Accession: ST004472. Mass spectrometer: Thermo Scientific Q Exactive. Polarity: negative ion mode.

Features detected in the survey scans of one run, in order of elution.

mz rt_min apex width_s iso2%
876.004 7.58 5.2e4 31 -
747.670 7.58 5.1e4 13 -
145.025 7.58 4.4e4 27 -
435.489 7.60 3.8e5 30 -
437.486 7.60 3.6e5 30 -
500.322 7.60 3.6e5 29 -
496.993 7.60 3.1e5 29 -
445.322 7.60 3.1e5 27 -
693.336 7.60 2.8e5 30 -
516.658 7.60 2.7e5 27 -
466.983 7.60 2.6e5 30 -
551.993 7.60 2.5e5 27 -
552.659 7.60 2.4e5 27 -
838.671 7.60 2.3e5 27 -
492.487 7.60 2.3e5 29 -
385.482 7.60 2.3e5 30 -
837.340 7.60 2.2e5 33 -
840.003 7.60 2.1e5 30 -
783.006 7.60 1.9e5 29 -
514.994 7.60 1.8e5 30 -
551.328 7.60 1.7e5 29 -
481.323 7.60 1.7e5 30 -
406.991 7.60 1.6e5 23 -
222.077 7.60 1.6e5 7 -
425.657 7.60 1.5e5 26 -
518.655 7.60 1.5e5 24 -
277.478 7.60 1.5e5 30 -
658.665 7.60 1.4e5 29 -
542.494 7.60 1.3e5 30 -
677.000 7.60 1.3e5 13 -
439.483 7.60 1.3e5 30 -
642.329 7.60 1.2e5 9 -
464.320 7.60 1.2e5 19 -
514.661 7.60 1.1e5 26 -
781.675 7.60 9.6e4 29 -
141.973 7.60 9.4e4 30 -
836.508 7.60 8.8e4 30 -
194.976 7.60 7.6e4 33 -
546.488 7.60 7.6e4 29 -
643.661 7.60 6.9e4 14 -
182.002 7.60 6.9e4 137 -
231.953 7.60 6.6e4 34 -
944.677 7.60 6.3e4 27 -
600.490 7.60 5.7e4 36 -
696.997 7.60 5.5e4 19 -
379.491 7.60 5.5e4 26 -
764.007 7.60 5.4e4 7 -
145.070 7.60 5.0e4 42 -
349.996 7.60 4.5e4 44 -
350.995 7.60 4.4e4 7 -
383.983 7.60 4.2e4 13 -
329.093 7.62 2.2e5 13 -
158.082 7.62 2.0e5 12 -
258.921 7.62 1.6e5 40 -
159.085 7.62 1.1e5 32 -
278.477 7.62 1.0e5 30 -
70.927 7.62 1.0e5 9 -
142.919 7.62 9.9e4 9 -
140.923 7.62 9.8e4 9 -
87.946 7.62 7.5e4 6 -
72.923 7.62 7.3e4 7 -
195.889 7.62 7.0e4 7 -
144.066 7.62 5.8e4 33 -
112.999 7.62 5.8e4 37 -
193.894 7.62 5.6e4 7 -
348.998 7.62 5.3e4 11 -
198.954 7.65 2.5e5 36 -
79.939 7.65 6.0e4 6 -
200.931 7.65 5.4e4 9 -
257.925 7.65 4.0e4 32 -
77.015 7.67 1.8e5 74 -
183.999 7.67 7.8e4 42 -
237.003 7.67 6.2e4 46 -
108.029 7.67 5.6e4 39 -
235.006 7.67 4.8e4 52 -
254.938 7.67 4.5e4 12 -
144.869 7.69 1.4e5 25 -
312.908 7.69 1.2e5 55 -
252.942 7.69 9.2e4 37 -
286.912 7.69 7.0e4 12 -
232.925 7.69 5.4e4 32 -
314.905 7.69 5.1e4 30 -
110.899 7.69 4.5e4 29 -
157.062 7.69 4.4e4 10 -
133.052 7.69 4.3e4 36 -
198.934 7.69 4.3e4 6 -
210.931 7.72 3.1e5 57 -
146.867 7.72 1.3e5 23 -
128.892 7.72 1.2e5 13 -
132.954 7.72 8.9e4 43 -
151.062 7.72 8.4e4 6 -
108.902 7.72 7.7e4 23 -
131.035 7.72 6.1e4 51 -
365.011 7.72 5.8e4 12 -
222.968 7.72 5.8e4 20 -
174.964 7.72 5.8e4 9 -
145.050 7.72 4.9e4 27 -
132.886 7.72 4.0e4 9 -
330.919 7.74 4.1e5 22 41
130.957 7.74 1.9e5 50 -
96.922 7.74 1.9e5 32 -
220.971 7.74 1.5e5 29 -
219.175 7.74 1.2e5 116 -
329.922 7.74 1.1e5 20 -
130.889 7.74 1.1e5 19 -
158.871 7.74 1.1e5 9 -
118.969 7.74 8.2e4 83 -
300.968 7.74 5.9e4 17 -
217.062 7.74 5.9e4 16 -
160.868 7.74 5.3e4 10 -
148.864 7.74 4.5e4 19 -
162.842 7.74 3.9e4 14 -
128.999 7.77 3.6e5 22 -
204.043 7.77 3.4e5 17 -
96.970 7.77 3.4e5 85 -
276.978 7.77 3.4e5 12 38
287.034 7.77 3.2e5 12 -
130.996 7.77 2.5e5 19 -
116.972 7.77 2.4e5 83 -
121.032 7.77 2.3e5 25 -
166.051 7.77 2.0e5 22 -
329.081 7.77 1.9e5 10 -
136.863 7.77 1.9e5 83 -
144.045 7.77 1.8e5 36 -
323.011 7.77 1.5e5 10 -
111.020 7.77 1.1e5 117 -
158.061 7.77 8.6e4 60 -
209.057 7.77 8.3e4 10 -
291.013 7.77 7.6e4 10 -
265.060 7.77 7.3e4 10 -
275.981 7.77 7.3e4 12 -
286.038 7.77 6.9e4 9 -
222.990 7.77 6.9e4 12 -
122.025 7.77 6.5e4 97 -
110.025 7.77 5.8e4 12 -
325.008 7.77 5.1e4 12 -
321.102 7.77 4.8e4 7 -
111.031 7.77 4.7e4 33 -
263.115 7.77 4.4e4 6 -
211.036 7.77 4.3e4 28 -
120.045 7.77 4.3e4 47 -
303.083 7.77 4.3e4 6 -
273.047 7.77 4.2e4 12 -
302.045 7.77 3.8e4 6 -
220.031 7.79 3.8e5 20 -
195.088 7.79 3.4e5 10 -
207.047 7.79 2.6e5 57 -
306.058 7.79 2.1e5 9 -
89.043 7.79 2.1e5 29 -
188.023 7.79 2.0e5 16 -
233.045 7.79 2.0e5 14 -
263.063 7.79 1.9e5 13 -
98.967 7.79 1.3e5 85 -
182.057 7.79 1.2e5 28 -
151.062 7.79 1.1e5 14 -
227.023 7.79 1.0e5 19 -
143.071 7.79 9.9e4 85 -
375.114 7.79 7.5e4 12 -
186.041 7.79 7.5e4 12 -
159.025 7.79 7.1e4 44 -
213.052 7.79 7.1e4 25 -
231.065 7.79 6.4e4 9 -
136.893 7.79 5.9e4 41 -
159.905 7.79 5.8e4 12 -
162.019 7.79 5.8e4 57 -
242.078 7.79 5.7e4 20 -
265.037 7.79 5.6e4 7 -
328.085 7.79 5.4e4 9 -
160.040 7.79 4.7e4 39 -
108.045 7.79 4.6e4 25 -
159.066 7.79 4.4e4 55 -
168.030 7.79 4.3e4 28 -
157.050 7.79 4.2e4 31 -
168.044 7.79 4.1e4 10 -
120.987 7.79 3.9e4 42 -
152.046 7.79 3.8e4 23 -
143.107 7.82 4.0e5 257 -
187.039 7.82 4.0e5 17 -
138.019 7.82 3.4e5 257 -
223.029 7.82 3.1e5 20 -
302.066 7.82 1.7e5 7 -
85.999 7.82 1.3e5 113 -
89.035 7.82 8.7e4 25 -
94.030 7.82 7.1e4 104 -
168.041 7.82 6.5e4 97 -
235.042 7.82 6.5e4 14 -
145.040 7.82 6.0e4 101 -
132.993 7.82 5.4e4 19 -
304.063 7.82 5.3e4 7 -
279.073 7.82 5.2e4 9 -
188.955 7.82 5.1e4 23 -
213.017 7.82 4.8e4 19 -
217.030 7.82 4.7e4 19 -
220.929 7.82 4.7e4 19 -
371.105 7.82 4.3e4 20 -
135.031 7.82 4.0e4 9 -
225.026 7.84 3.1e5 20 -
261.067 7.84 1.9e5 25 -
123.048 7.84 1.7e5 36 -
218.933 7.84 1.4e5 14 -
138.056 7.84 1.3e5 19 -
189.036 7.84 1.3e5 17 -
150.886 7.84 1.2e5 51 -
135.048 7.84 8.2e4 26 -
103.022 7.84 7.3e4 66 -
223.038 7.84 6.4e4 17 -
186.958 7.84 6.0e4 20 -
282.109 7.84 5.9e4 7 -
204.046 7.84 5.6e4 45 -
280.987 7.84 5.5e4 26 -
318.086 7.84 4.9e4 7 -
137.035 7.84 4.9e4 106 -
153.059 7.84 4.7e4 22 -
156.066 7.84 4.5e4 22 -
244.916 7.84 4.5e4 28 -
229.098 7.84 4.3e4 7 -
321.053 7.84 3.9e4 19 -
134.047 7.86 3.2e5 238 -
329.152 7.86 3.1e5 25 35
146.025 7.86 2.5e5 121 -
105.038 7.86 1.9e5 60 -
134.036 7.86 1.5e5 51 -
282.984 7.86 7.2e4 23 -
97.965 7.86 6.2e4 36 -
194.046 7.86 6.0e4 26 -
319.056 7.86 5.9e4 16 -
190.020 7.86 5.6e4 17 -
246.913 7.86 5.5e4 23 -
173.093 7.86 5.3e4 7 -
208.845 7.86 4.6e4 41 -
340.943 7.86 4.5e4 16 -
297.014 7.86 4.1e4 23 -
100.022 7.86 4.1e4 13 -
216.078 7.86 4.1e4 38 -
74.024 7.89 4.0e5 29 -
87.045 7.89 3.5e5 121 -
175.001 7.89 1.6e5 58 -
152.883 7.89 1.2e5 55 -
173.829 7.89 7.7e4 22 -
152.035 7.89 6.5e4 196 -
317.059 7.89 4.6e4 26 -
196.025 7.89 4.2e4 12 -
211.084 7.89 4.1e4 23 -
186.924 7.89 4.1e4 10 -
284.981 7.89 3.7e4 20 -
115.076 7.91 3.1e5 208 -
86.025 7.91 1.4e5 117 -
156.018 7.91 7.6e4 35 -
137.024 7.91 6.9e4 134 -
122.061 7.91 6.8e4 19 -
231.062 7.91 4.9e4 10 -
216.088 7.91 4.0e4 9 -
98.025 7.94 1.8e5 103 -
129.092 7.94 1.8e5 120 -
139.984 7.94 1.5e5 7 -
118.030 7.94 1.0e5 87 -
250.048 7.94 7.5e4 31 -
190.039 7.94 5.1e4 26 -
193.911 7.94 5.1e4 84 -
171.832 7.96 1.6e5 25 -
227.201 7.96 1.0e5 148 -
154.881 7.96 4.0e4 45 -
165.050 7.96 3.9e4 51 -
171.830 7.99 9.7e4 25 -
165.019 7.99 8.2e4 86 -
252.045 7.99 5.2e4 28 -
210.842 8.01 5.6e4 45 -
209.934 8.03 7.2e4 51 -
310.973 8.03 4.7e4 41 -
235.072 8.06 3.3e5 10 -
250.981 8.06 2.9e5 45 -
252.978 8.06 9.7e4 48 -
136.991 8.06 7.0e4 98 -
245.053 8.06 6.2e4 51 -
157.006 8.06 4.0e4 104 -
268.801 8.08 6.7e4 51 -
245.060 8.11 1.7e5 9 -
156.001 8.11 1.3e5 117 -
293.028 8.11 5.5e4 42 -
270.798 8.11 4.0e4 53 -
156.998 8.13 9.2e4 103 -
71.013 8.13 6.8e4 114 -
311.104 8.13 6.0e4 16 -
253.033 8.13 5.4e4 45 -
411.108 8.16 1.8e5 7 -
435.152 8.16 1.4e5 9 -
375.131 8.16 1.3e5 9 -
413.105 8.16 5.4e4 7 -
218.935 8.16 4.0e4 18 -
255.089 8.18 1.5e5 7 -
193.013 8.18 1.1e5 9 -
114.031 8.18 7.1e4 9 -
112.015 8.18 6.1e4 100 -
195.010 8.18 4.4e4 7 -
79.939 8.20 7.4e4 10 -
359.151 8.23 5.4e4 12 -
96.977 8.25 6.6e4 80 -
232.924 8.25 5.3e4 45 -
286.912 8.28 8.5e4 45 -
288.909 8.28 3.8e4 42 -
106.041 8.30 3.4e5 113 -
218.053 8.30 5.3e4 22 -
235.953 8.35 2.6e5 68 -
163.082 8.35 1.3e5 28 -
281.108 8.35 8.1e4 16 -
177.905 8.35 4.4e4 76 -
244.109 8.38 1.7e5 9 -
156.005 8.38 5.6e4 113 -
141.070 8.40 6.2e4 60 -
199.059 8.40 5.2e4 25 -
232.979 8.40 4.8e4 74 -
224.803 8.42 1.3e5 66 -
196.994 8.42 1.2e5 77 -
125.901 8.42 5.8e4 7 -
176.983 8.42 5.3e4 72 -
183.092 8.42 4.9e4 12 -
313.931 8.47 3.9e4 50 -
174.036 8.50 1.7e5 23 -
140.964 8.50 5.6e4 34 -
226.801 8.52 6.6e4 63 -
176.033 8.52 5.6e4 18 -
201.055 8.52 3.8e4 20 -
99.006 8.60 1.6e5 74 -
172.088 8.60 4.7e4 16 -
132.900 8.62 1.5e5 91 -
259.113 8.65 1.3e5 16 -
127.001 8.65 6.0e4 61 -
235.068 8.65 4.3e4 13 -
135.895 8.67 3.3e5 93 -
176.002 8.69 1.9e5 15 -
88.997 8.69 1.1e5 22 -
137.892 8.69 1.1e5 94 -
236.953 8.69 1.0e5 58 -
313.098 8.69 8.7e4 13 -
140.963 8.69 6.0e4 20 -
229.072 8.72 5.6e4 10 -
92.025 8.72 4.5e4 91 -
153.103 8.74 2.5e5 10 -
185.043 8.76 1.2e5 13 -
201.057 8.76 5.5e4 10 -
336.135 8.79 1.4e5 13 -
103.006 8.81 2.6e5 12 -
189.042 8.81 6.1e4 76 -
198.892 8.81 4.8e4 50 -
78.986 8.86 4.0e4 10 -
123.989 8.89 8.0e4 44 -
249.052 8.89 7.9e4 12 -
206.046 8.89 4.2e4 12 -
128.035 8.94 2.5e5 17 -
84.045 8.94 5.6e4 16 -
90.971 8.94 3.8e4 19 -
181.009 8.96 7.2e4 38 -
132.982 8.96 5.2e4 16 -
180.926 8.96 4.5e4 34 -
156.965 8.98 4.9e4 45 -
150.948 8.98 3.8e4 45 -
223.020 8.98 3.8e4 42 -
140.964 9.01 4.5e4 13 -
235.072 9.03 1.2e5 18 -
285.085 9.06 3.3e5 11 -
278.000 9.06 1.1e5 68 -
283.023 9.06 7.1e4 9 -
307.067 9.06 5.3e4 7 -
211.882 9.06 4.7e4 44 -
188.905 9.06 4.6e4 49 -
225.064 9.08 2.1e5 10 -
299.070 9.08 1.3e5 14 -
72.009 9.08 1.0e5 87 -
159.093 9.08 7.0e4 10 -
164.046 9.08 5.6e4 20 -
194.906 9.10 2.8e5 69 -
429.154 9.10 2.1e5 10 -
142.066 9.10 1.9e5 15 -
407.172 9.10 1.7e5 8 -
204.079 9.10 1.7e5 13 -
288.060 9.10 1.7e5 13 -
487.113 9.10 1.6e5 10 24
88.997 9.10 8.7e4 14 -
140.963 9.10 6.9e4 15 -
398.123 9.10 6.0e4 14 -
195.906 9.10 6.0e4 13 -
545.071 9.10 5.0e4 6 -
252.941 9.10 4.4e4 10 -
130.066 9.10 4.2e4 11 -
319.000 9.13 1.4e5 14 -
146.988 9.13 1.1e5 13 -
158.061 9.13 1.1e5 31 -
99.926 9.13 7.7e4 27 -
327.181 9.13 6.4e4 20 -
126.056 9.13 6.3e4 14 -
241.056 9.13 6.0e4 13 -
378.955 9.13 5.9e4 13 -
425.123 9.13 5.9e4 17 -
220.971 9.13 5.7e4 18 -
172.142 9.13 5.7e4 25 -
327.086 9.13 5.5e4 15 -
258.921 9.13 5.2e4 14 -
157.024 9.13 4.3e4 34 -
151.026 9.13 4.2e4 20 -
263.997 9.13 3.9e4 10 -
